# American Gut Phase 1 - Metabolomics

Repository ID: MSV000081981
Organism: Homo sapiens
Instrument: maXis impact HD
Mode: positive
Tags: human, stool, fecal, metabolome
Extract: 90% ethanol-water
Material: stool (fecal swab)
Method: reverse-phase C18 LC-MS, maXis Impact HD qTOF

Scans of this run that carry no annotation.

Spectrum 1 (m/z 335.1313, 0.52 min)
# m/e;INTENSITY
85.1029;4
100.0206;4
118.0897;4
129.1038;4
130.0473;4
145.0547;4
149.0109;5
173.0742;10
181.0119;4
184.0173;4
201.1193;6
207.1121;4
212.0403;4
215.0029;4
218.8988;4
225.0241;5
253.1273;4
273.0703;4
311.0087;4
318.2022;4
333.1175;6
335.1299;100

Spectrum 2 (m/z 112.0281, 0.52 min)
# m/e;INTENSITY
84.0168;9
85.0162;7
88.9533;6
88.9896;5
90.0172;7
93.0212;90
99.0211;53
102.0256;14
106.0248;5
108.0240;6
112.0282;100

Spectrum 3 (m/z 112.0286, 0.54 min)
# m/e;INTENSITY
75.0110;9
84.0149;32
87.0038;7
90.0181;9
92.1295;13
93.0210;100
97.0112;14
99.0059;6
99.0201;33
102.0271;11
103.0276;13
108.0239;11
112.0286;100

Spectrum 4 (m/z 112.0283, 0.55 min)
# m/e;INTENSITY
75.0089;11
84.0156;34
86.9760;5
90.0197;5
93.0204;100
95.0254;6
97.0835;4
98.8702;6
99.0211;48
102.0268;12
106.0104;7
106.0274;19
108.0150;5
112.0276;97

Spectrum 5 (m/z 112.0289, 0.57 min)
# m/e;INTENSITY
75.0104;15
84.0161;27
88.9003;3
90.0152;7
93.0203;63
97.9893;4
99.0202;34
103.0254;18
106.0133;3
107.0400;5
112.0278;100

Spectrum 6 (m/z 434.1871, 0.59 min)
# m/e;INTENSITY
128.0945;8
169.0958;18
187.9994;8
201.0682;29
203.0635;9
209.0433;8
221.0950;9
239.1819;8
240.0257;9
253.0790;9
257.1935;11
263.0288;8
271.0794;8
272.1394;10
295.0301;10
310.9845;10
335.1868;8
346.0934;8
348.9981;15
363.0779;10
372.1351;10
434.1886;100

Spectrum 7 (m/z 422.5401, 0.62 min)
# m/e;INTENSITY
119.0811;30
128.1102;36
149.0151;100
167.0278;29
201.0546;33
217.1070;36
230.1395;35
238.0326;33
271.0005;33
285.0791;29
292.8391;32
315.0355;32
331.9506;61
332.9572;31
338.1730;46
349.0229;59
355.0503;30
367.0496;37
369.1696;39
377.0166;74
382.4576;52
386.1911;39

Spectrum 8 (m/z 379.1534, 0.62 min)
# m/e;INTENSITY
131.0015;13
148.0782;13
169.0802;8
176.0371;8
182.0375;9
209.0956;8
214.1143;11
215.1450;9
216.1077;8
229.1541;13
243.0159;11
258.0024;8
287.0845;8
295.1695;15
296.1672;8
305.0598;9
343.1899;8
345.1592;8
359.1770;8
362.1402;8
377.0132;8
379.1571;100

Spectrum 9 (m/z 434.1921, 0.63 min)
# m/e;INTENSITY
116.0744;5
127.0837;7
130.0858;5
145.1556;5
169.0970;10
173.0774;4
183.1150;4
193.0450;7
203.0843;4
207.1014;4
231.0051;5
235.0496;9
239.1906;4
271.1213;8
287.9525;5
323.1578;9
334.1400;5
366.1737;5
392.1387;6
393.1748;6
416.1739;5
434.1873;100

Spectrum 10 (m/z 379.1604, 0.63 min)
# m/e;INTENSITY
123.1099;5
130.0847;14
136.0518;6
153.0227;7
165.0586;6
166.0679;8
183.0538;5
188.0852;6
198.0797;7
217.1039;17
223.0066;7
254.9928;6
283.0303;6
305.0519;9
341.1688;14
343.1681;7
345.9319;6
346.0897;8
348.0384;6
361.1912;12
377.1912;7
379.1552;100

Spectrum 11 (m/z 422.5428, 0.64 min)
# m/e;INTENSITY
98.9777;35
149.0117;71
202.0536;34
207.9997;40
209.9394;47
215.0040;43
242.1479;38
243.9421;34
254.9329;28
254.9864;29
274.0901;30
291.0146;43
310.1070;31
325.1057;37
333.0246;32
338.1729;46
349.0081;30
349.9526;31
357.8834;30
360.0038;31
377.0193;100
420.1411;35

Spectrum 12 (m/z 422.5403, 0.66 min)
# m/e;INTENSITY
131.0022;100
149.0106;81
156.0650;40
170.9956;33
188.0070;34
189.1207;38
196.1388;31
204.1510;29
222.0751;30
223.0450;34
231.1344;38
255.0272;30
269.9843;30
319.9252;33
329.0282;52
337.1405;31
349.0293;53
350.0193;30
377.0183;60
387.1754;45
402.2137;31
412.3212;33

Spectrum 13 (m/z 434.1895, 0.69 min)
# m/e;INTENSITY
127.0859;6
137.0612;5
148.9619;3
153.1044;3
159.0810;3
169.0961;5
207.0598;3
210.8251;4
235.0557;5
266.0975;4
274.1537;4
275.9561;4
285.0125;4
289.1719;5
330.8235;3
348.1684;4
363.1146;4
368.2280;4
374.1565;4
392.1852;4
432.1857;4
434.1893;100

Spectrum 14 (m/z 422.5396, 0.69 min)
# m/e;INTENSITY
149.0110;45
158.1239;48
164.1071;27
185.9523;30
206.1220;40
222.9695;28
223.9622;31
228.9675;40
246.1635;45
267.0386;38
275.1547;27
293.0052;36
294.0911;30
328.0366;33
349.0273;100
377.0145;49
378.6805;34
382.0158;42
387.1696;45
396.1130;30
397.1904;28
420.2200;30

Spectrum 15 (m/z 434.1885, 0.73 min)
# m/e;INTENSITY
84.0428;4
127.0898;5
129.1382;6
169.0981;11
193.0461;4
201.0648;6
202.0717;4
203.0638;4
235.0587;4
240.1721;8
257.1845;5
266.0986;4
271.0805;4
272.1424;5
304.1172;4
306.1281;4
323.1606;7
375.9119;4
387.2596;4
392.1469;4
392.1857;10
434.1893;100

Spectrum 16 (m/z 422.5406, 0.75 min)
# m/e;INTENSITY
125.9933;10
152.1145;15
163.0386;10
168.0160;19
169.0608;11
197.0940;10
200.0923;12
222.9872;11
230.1401;16
251.8911;10
279.1302;10
288.1791;13
319.0372;12
324.9470;10
331.1755;10
339.1519;10
349.0298;16
369.1532;10
376.9754;12
377.0166;100
386.0247;15
397.9659;10

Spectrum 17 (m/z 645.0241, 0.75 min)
# m/e;INTENSITY
144.0649;75
186.0239;58
197.0135;58
269.0962;50
272.1395;44
277.0133;50
279.0316;78
308.3388;64
341.1521;67
356.1719;61
366.8136;64
389.8376;58
390.4469;100
416.9629;78
447.4363;67
452.9780;47
456.0461;69
467.9675;86
516.5687;72
609.2656;47
622.0249;94
641.5084;86

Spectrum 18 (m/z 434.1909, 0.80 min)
# m/e;INTENSITY
127.0836;4
151.0858;4
156.1335;4
159.0766;3
160.0600;3
169.0932;9
170.0980;4
201.0716;11
211.1599;4
216.0876;3
235.0589;6
238.1612;3
240.1666;7
272.1486;4
274.1564;4
304.1098;4
311.9272;3
322.1473;3
335.7095;3
345.0334;3
374.1676;4
434.1902;100

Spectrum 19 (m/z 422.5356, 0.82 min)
# m/e;INTENSITY
112.9924;33
127.0348;32
131.0038;56
149.0106;100
152.9987;41
167.0227;76
215.0306;38
217.1901;41
227.9229;33
244.9310;41
246.0757;33
267.9386;47
274.9269;44
275.9370;39
287.9532;38
306.9803;32
331.9430;37
332.7151;53
339.0508;41
377.0190;81
405.1882;35
420.2650;39

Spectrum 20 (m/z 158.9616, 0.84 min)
# m/e;INTENSITY
85.0217;9
90.0154;6
90.9504;6
93.0207;13
93.0386;5
99.0201;7
100.0750;12
100.9927;5
106.9947;6
112.0288;100
113.0296;15
114.9505;7
114.9718;24
116.0721;6
117.0732;8
121.0333;31
125.0008;5
130.9985;6
135.9382;7
145.9417;6
146.9628;6
154.9980;7

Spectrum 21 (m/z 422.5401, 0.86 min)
# m/e;INTENSITY
117.0529;28
131.0015;100
150.0158;51
153.0020;23
185.9498;28
186.0894;25
214.1321;30
217.0439;27
234.0234;25
269.9375;24
279.9569;28
306.0791;24
317.9525;25
345.9815;36
349.0230;37
349.0814;34
352.9386;30
355.2107;27
376.7595;30
377.0170;64
386.0272;24
397.9684;28

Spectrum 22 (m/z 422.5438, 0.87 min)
# m/e;INTENSITY
131.0025;58
149.0103;17
151.0151;13
167.0245;45
168.0280;16
185.9480;14
191.0173;17
195.0220;14
212.9147;15
214.0233;26
226.0269;14
285.9423;17
291.0377;13
305.9313;18
306.3308;13
330.0583;16
333.1583;14
367.3840;16
376.2396;14
376.7557;56
377.0169;100
385.9518;15

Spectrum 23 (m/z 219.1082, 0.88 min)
# m/e;INTENSITY
125.9859;27
138.0877;39
144.1074;28
146.0251;45
149.0079;37
158.9789;49
173.1239;79
176.9272;31
179.0198;24
180.0418;45
182.0519;24
194.9476;43
217.0687;36
217.1100;100

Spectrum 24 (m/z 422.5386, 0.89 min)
# m/e;INTENSITY
84.0848;21
131.0014;100
139.0361;20
147.1161;19
149.0122;58
150.0271;20
167.0233;32
217.9806;24
234.0687;21
239.9427;22
243.9844;24
246.0341;21
248.0008;19
249.9369;21
252.9807;31
292.8498;21
328.0240;26
352.0606;28
377.0203;68
397.0311;25
404.2107;24
419.9777;20

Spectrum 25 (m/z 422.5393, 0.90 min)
# m/e;INTENSITY
81.0335;43
131.0021;100
149.0071;83
165.9800;47
167.0204;86
185.0362;44
242.0840;66
269.9445;47
285.0236;44
295.0008;46
298.9992;44
304.9365;47
328.0393;43
350.9477;50
351.9588;83
352.9777;49
355.8672;44
377.0237;44
377.6658;71
397.0409;59
400.8358;46
413.9800;79

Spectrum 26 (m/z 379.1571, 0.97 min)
# m/e;INTENSITY
104.0421;3
141.0899;3
158.0805;4
188.0543;3
196.0575;3
216.1230;6
217.1059;11
227.2051;2
236.0632;4
247.9321;3
281.9500;2
288.0648;3
289.1434;3
290.1261;4
295.1629;3
297.0753;3
301.1218;3
341.1683;5
352.1845;5
354.9021;3
377.1810;2
379.1568;100

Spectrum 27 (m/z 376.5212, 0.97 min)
# m/e;INTENSITY
133.0928;39
164.9921;52
165.0646;54
175.0641;48
195.1258;75
200.1454;61
201.0440;62
213.9841;62
216.1203;38
217.1098;100
234.1099;41
243.1693;64
260.8653;45
282.0262;46
283.0266;52
284.0457;43
295.1602;38
341.0901;54
342.1723;38
355.0298;41
356.1440;38
361.2104;41

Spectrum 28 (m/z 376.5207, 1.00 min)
# m/e;INTENSITY
91.0410;70
123.0828;42
170.0246;36
173.0931;48
181.0496;26
184.1021;27
195.1182;100
203.0773;49
209.0708;26
217.1122;66
218.9953;24
238.0668;34
255.0404;29
271.1852;28
294.0580;28
295.1548;29
300.0536;27
312.9290;29
321.9224;41
324.0954;28
353.2060;26
357.0181;26

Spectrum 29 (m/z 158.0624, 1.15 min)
# m/e;INTENSITY
77.0053;4
83.0853;3
84.0171;4
93.0201;19
99.0215;10
106.9915;4
112.0286;100
113.9628;6
115.9798;3
121.0333;12
125.0028;10
126.0429;4
128.9480;3
130.0375;3
138.9637;3
149.0227;3
155.9786;3

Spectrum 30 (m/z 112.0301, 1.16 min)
# m/e;INTENSITY
75.0108;4
83.0827;3
84.0151;30
90.0139;18
92.9900;4
93.0207;100
94.0165;5
99.0225;15
112.0290;82

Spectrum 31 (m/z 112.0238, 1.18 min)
# m/e;INTENSITY
75.0074;13
82.9824;4
84.0148;17
90.0162;15
93.0206;100
98.9747;5
99.0197;27
100.0186;5
102.0254;7
103.0241;9
106.0279;13

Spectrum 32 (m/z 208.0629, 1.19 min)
# m/e;INTENSITY
103.0596;8
134.0630;9
135.0233;6
144.0455;17
148.0406;14
162.0552;100
163.0982;6
173.0407;6
190.0499;45
197.1233;5

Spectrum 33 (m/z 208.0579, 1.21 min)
# m/e;INTENSITY
89.9610;9
115.0763;7
122.0386;7
133.0086;7
135.0245;8
144.0441;7
145.0439;8
148.0588;8
149.0402;9
151.0140;4
161.0364;5
162.0561;100
163.0575;8
170.9655;6
184.9883;6
190.0495;32
191.0512;7

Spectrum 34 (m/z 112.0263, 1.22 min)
# m/e;INTENSITY
75.0108;13
75.0461;5
84.0160;23
86.0135;8
86.9731;5
90.0162;12
93.0212;97
97.0264;8
99.0197;44
106.0283;13
112.0292;100

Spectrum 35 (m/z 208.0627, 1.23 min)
# m/e;INTENSITY
115.0356;14
129.0120;11
134.0616;4
140.9950;5
144.0443;24
149.0142;12
158.9729;5
161.0403;5
162.0557;100
163.0571;17
173.0380;5
190.0491;24
208.0589;13

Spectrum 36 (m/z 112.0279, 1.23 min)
# m/e;INTENSITY
84.0153;23
86.9777;7
89.9475;5
90.0126;15
93.0219;100
97.0235;5
98.9659;4
99.0217;29
103.0249;8
112.0287;88

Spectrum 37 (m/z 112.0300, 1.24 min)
# m/e;INTENSITY
75.0104;6
84.0160;25
86.9786;6
88.0039;6
90.0145;8
93.0201;100
99.0204;26
100.0230;10
100.9965;6
103.0247;4
110.0223;5
112.0286;70

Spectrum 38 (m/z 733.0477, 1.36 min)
# m/e;INTENSITY
115.0363;10
130.9986;14
149.0096;14
167.0210;9
274.9317;8
307.9655;10
354.8850;10
375.1315;8
376.1236;8
377.0223;9
392.4801;13
444.0392;9
484.3957;10
490.8947;12
498.4067;12
562.0221;13
587.1254;9
602.0133;8
622.0359;49
631.4702;10
641.4925;9
644.0109;100

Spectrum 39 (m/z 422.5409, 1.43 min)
# m/e;INTENSITY
112.9913;13
121.0234;19
130.0507;13
130.9987;38
149.0106;52
149.1152;18
181.0739;19
223.0762;11
242.9818;12
243.9386;19
252.0451;16
261.1443;12
285.1793;15
290.0050;12
291.9352;17
321.1537;14
330.0077;22
333.0932;14
377.0174;100
378.0086;17
379.0164;13
386.0247;15

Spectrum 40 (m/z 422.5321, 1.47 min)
# m/e;INTENSITY
112.9895;29
131.0035;88
149.0128;100
150.0134;45
167.9657;23
247.9356;25
257.8899;35
268.1031;26
269.9126;31
269.9414;22
285.8399;25
287.9609;24
303.9707;22
328.8988;22
349.9659;24
373.8551;28
375.0975;30
377.0187;65
382.3794;29
386.0226;65
393.9725;23
397.0440;24

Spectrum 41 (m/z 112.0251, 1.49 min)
# m/e;INTENSITY
75.0113;8
75.0459;10
82.9814;7
84.0146;7
84.9633;9
88.0058;9
93.0217;96
93.1206;4
95.0160;7
99.0211;65
108.0238;6
112.0291;100

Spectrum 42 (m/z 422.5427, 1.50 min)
# m/e;INTENSITY
98.9775;32
131.0017;100
149.0117;72
167.0214;24
174.0954;27
177.0022;21
195.9496;28
204.0787;23
204.1177;20
232.9238;28
245.9364;23
269.9319;28
314.9597;27
329.9627;20
332.9726;23
335.3555;32
342.1501;21
349.0720;22
349.9911;26
355.0219;22
374.9366;21
377.0098;46

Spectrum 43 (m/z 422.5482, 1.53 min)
# m/e;INTENSITY
119.0674;31
130.9993;34
133.0861;26
140.0440;23
149.0115;98
152.0687;22
168.0349;30
171.0229;25
243.9300;24
260.9366;26
274.9991;23
318.0047;43
331.9466;24
339.0336;23
346.9580;23
351.9684;33
367.0165;39
376.7680;24
377.0181;100
385.0932;25
387.0163;31
405.1239;30

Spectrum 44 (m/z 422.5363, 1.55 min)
# m/e;INTENSITY
82.9822;20
134.9902;19
141.0488;21
149.0122;100
149.0680;25
158.9289;19
167.0212;22
178.0883;28
189.0315;22
192.0722;18
222.9590;19
226.9772;18
228.9817;18
243.9412;40
265.9453;18
288.9280;19
315.0340;28
374.1483;25
377.0137;65
379.7420;19
393.1297;25
413.9890;17

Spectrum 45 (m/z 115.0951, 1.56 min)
# m/e;INTENSITY
90.9477;49
109.9638;37
115.0931;100

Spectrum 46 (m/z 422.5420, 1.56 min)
# m/e;INTENSITY
131.0009;67
132.0590;37
149.0131;87
150.0207;28
158.1463;29
167.0226;46
182.9878;27
185.9499;26
214.0168;27
227.2090;37
227.8397;28
241.9553;26
246.9157;24
281.9792;23
289.9389;24
297.0154;23
329.0518;36
347.2189;46
351.9677;36
377.0129;100
391.9341;25
414.9958;24

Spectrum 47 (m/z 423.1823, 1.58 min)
# m/e;INTENSITY
98.0716;15
98.9767;22
100.9951;22
112.9909;21
149.0157;69
151.0065;17
167.0255;38
181.0245;17
186.0755;15
197.0659;34
198.0112;14
211.0735;15
220.1137;17
247.9335;15
287.1547;16
315.0314;18
330.8421;17
371.9797;16
373.8573;17
376.7699;18
377.0184;87
423.1886;100

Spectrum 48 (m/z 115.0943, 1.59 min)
# m/e;INTENSITY
96.0718;100
112.0275;72

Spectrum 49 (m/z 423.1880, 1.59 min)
# m/e;INTENSITY
131.0002;34
149.0146;56
160.9638;15
163.0176;15
167.0223;58
219.0141;15
233.0262;17
243.9398;15
261.1795;15
280.2531;18
328.0032;30
329.0852;17
331.9429;18
339.0294;24
347.0774;14
352.0102;19
377.0180;34
386.0201;18
397.0323;30
415.9785;21
421.1856;21
423.1825;100

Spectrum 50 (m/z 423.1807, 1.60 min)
# m/e;INTENSITY
98.9750;12
118.9998;12
131.0055;64
134.9946;13
143.1608;14
149.0121;35
157.9324;16
167.0227;19
169.0381;14
177.0047;13
187.0701;13
229.0181;14
239.0194;12
247.9391;17
254.9674;13
260.8186;13
329.0827;14
377.0094;26
377.9077;15
381.1186;13
397.0224;14
423.1828;100

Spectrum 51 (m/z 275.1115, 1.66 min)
# m/e;INTENSITY
128.1485;8
128.8947;7
136.0672;6
146.9751;6
157.1007;5
164.9851;13
169.9431;4
183.9533;4
184.9455;5
187.0617;4
193.0162;8
200.9598;7
205.9850;5
211.0417;6
222.0521;5
235.0267;8
237.0039;4
239.0220;10
254.1505;5
259.1176;43
263.0699;8
275.1108;100

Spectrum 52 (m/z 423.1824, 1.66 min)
# m/e;INTENSITY
131.0021;12
145.0486;4
147.0496;4
149.0120;22
167.0252;4
202.9803;4
239.0191;4
261.1333;4
262.1310;11
266.9292;4
267.9438;5
298.9967;5
329.9578;4
345.1221;4
354.1834;4
360.0771;4
377.0175;24
378.0171;5
397.9747;4
413.9796;6
415.9706;4
423.1837;100

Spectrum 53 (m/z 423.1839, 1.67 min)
# m/e;INTENSITY
131.0060;4
133.9407;3
149.0135;5
151.0113;2
153.0093;2
167.0259;3
212.9222;3
227.0808;2
228.9109;2
229.0150;3
243.0886;2
261.1288;7
268.9269;2
331.9518;4
368.8909;2
375.2011;3
376.4523;3
377.0161;7
393.9656;4
396.3644;3
413.9717;3
423.1845;100

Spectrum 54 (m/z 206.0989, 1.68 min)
# m/e;INTENSITY
117.0586;3
118.0646;6
144.0790;17
146.0606;34
159.0952;7
188.0703;100
189.0748;9
206.1003;5

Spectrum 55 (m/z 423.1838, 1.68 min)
# m/e;INTENSITY
98.9752;2
130.9970;9
132.9953;2
136.9331;2
149.0130;8
152.0096;3
167.0220;5
168.9894;2
172.9971;2
180.0031;2
214.9561;2
229.0236;2
248.9128;2
253.0093;3
261.1342;7
263.0996;2
267.9357;3
331.9736;2
348.1608;2
377.0219;15
387.9672;2
423.1836;100

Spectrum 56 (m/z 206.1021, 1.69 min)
# m/e;INTENSITY
118.0656;19
142.0631;5
143.0732;6
144.0792;10
145.0855;3
146.0604;54
147.0631;4
159.0915;3
188.0713;100
189.0732;8

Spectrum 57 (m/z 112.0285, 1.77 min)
# m/e;INTENSITY
75.0100;15
84.0149;11
90.0139;13
91.0951;6
93.0210;100
97.0215;3
98.0138;6
99.0205;56
103.0249;8
106.0280;6
112.0288;96

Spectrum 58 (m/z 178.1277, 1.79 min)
# m/e;INTENSITY
74.9737;55
91.0516;69
100.9893;68
119.0528;54
121.0990;31
126.0229;52
131.0050;68
148.9380;24
148.9826;28
149.0092;100
150.0165;94
155.0283;56
167.0190;86

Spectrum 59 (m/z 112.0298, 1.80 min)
# m/e;INTENSITY
75.0437;9
82.9789;6
84.0151;35
87.1022;6
90.0026;9
90.0211;10
93.0215;62
99.0198;80
103.0131;6
104.9848;8
106.0290;8
112.0285;100

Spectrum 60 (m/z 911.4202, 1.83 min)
# m/e;INTENSITY
204.0883;11
216.1012;7
228.0964;9
311.1356;12
312.1328;9
329.1298;6
339.1371;11
353.1435;9
374.1627;6
452.2067;8
452.2372;7
470.2263;9
488.2457;7
544.2628;7
545.2801;7
559.2408;7
562.2886;9
677.4612;6
765.3676;10
766.3613;12
810.7313;6
911.4183;100
